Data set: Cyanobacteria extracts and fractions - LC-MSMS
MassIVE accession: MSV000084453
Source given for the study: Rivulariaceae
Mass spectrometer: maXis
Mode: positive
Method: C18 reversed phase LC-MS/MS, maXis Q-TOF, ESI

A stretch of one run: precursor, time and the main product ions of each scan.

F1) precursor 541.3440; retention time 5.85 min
**vs, 50-100%** 541.344
**m, 4-15%** 538.346
**w, 0-4%** 200.931 225.047 89.028 539.336 284.993 133.057 439.166

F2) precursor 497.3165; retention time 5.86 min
**vs, 50-100%** 497.317
**m, 4-15%** 494.308
**w, 0-4%** 453.538 325.921

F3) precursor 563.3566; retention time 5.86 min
**vs, 50-100%** 563.358
**s, 15-50%** 560.129 561.126
**m, 4-15%** 561.346
**w, 0-4%** 561.388 503.229 352.840 560.351

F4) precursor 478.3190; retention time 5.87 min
**vs, 50-100%** 478.317
**s, 15-50%** 475.300 475.800
**m, 4-15%** 476.307 434.251 308.097 307.096 449.278 329.191 476.809 308.834

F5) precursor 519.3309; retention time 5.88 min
**vs, 50-100%** 519.330
**m, 4-15%** 517.363 516.317
**w, 0-4%** 516.836 516.810 432.064 177.086

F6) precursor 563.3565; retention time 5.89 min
**vs, 50-100%** 563.357
**s, 15-50%** 561.129 560.130
**m, 4-15%** 561.394
**w, 0-4%** 133.059 378.872 560.351 515.118

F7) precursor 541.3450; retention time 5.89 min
**vs, 50-100%** 541.345
**w, 0-4%** 538.844 89.027 539.344 286.995 538.349 221.114 357.059 302.841 356.843 225.040 200.932 239.219 402.976

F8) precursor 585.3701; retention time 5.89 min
**vs, 50-100%** 585.372
**m, 4-15%** 558.015
**w, 0-4%** 385.179 133.059 379.847 382.844

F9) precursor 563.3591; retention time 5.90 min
**vs, 50-100%** 563.357 561.395
**s, 15-50%** 560.132 561.131

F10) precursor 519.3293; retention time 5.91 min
**vs, 50-100%** 519.330
**s, 15-50%** 517.367
**w, 0-4%** 299.054 344.959 274.898 516.828 80.913 239.973 516.322 177.086 133.059 256.890

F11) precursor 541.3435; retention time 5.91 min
**vs, 50-100%** 541.340
**m, 4-15%** 538.343
**w, 0-4%** 177.088 538.836 539.340 324.883 286.991 356.062 489.237 355.061 347.245

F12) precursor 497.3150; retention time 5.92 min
**vs, 50-100%** 497.315
**w, 0-4%** 177.090 133.059 494.811
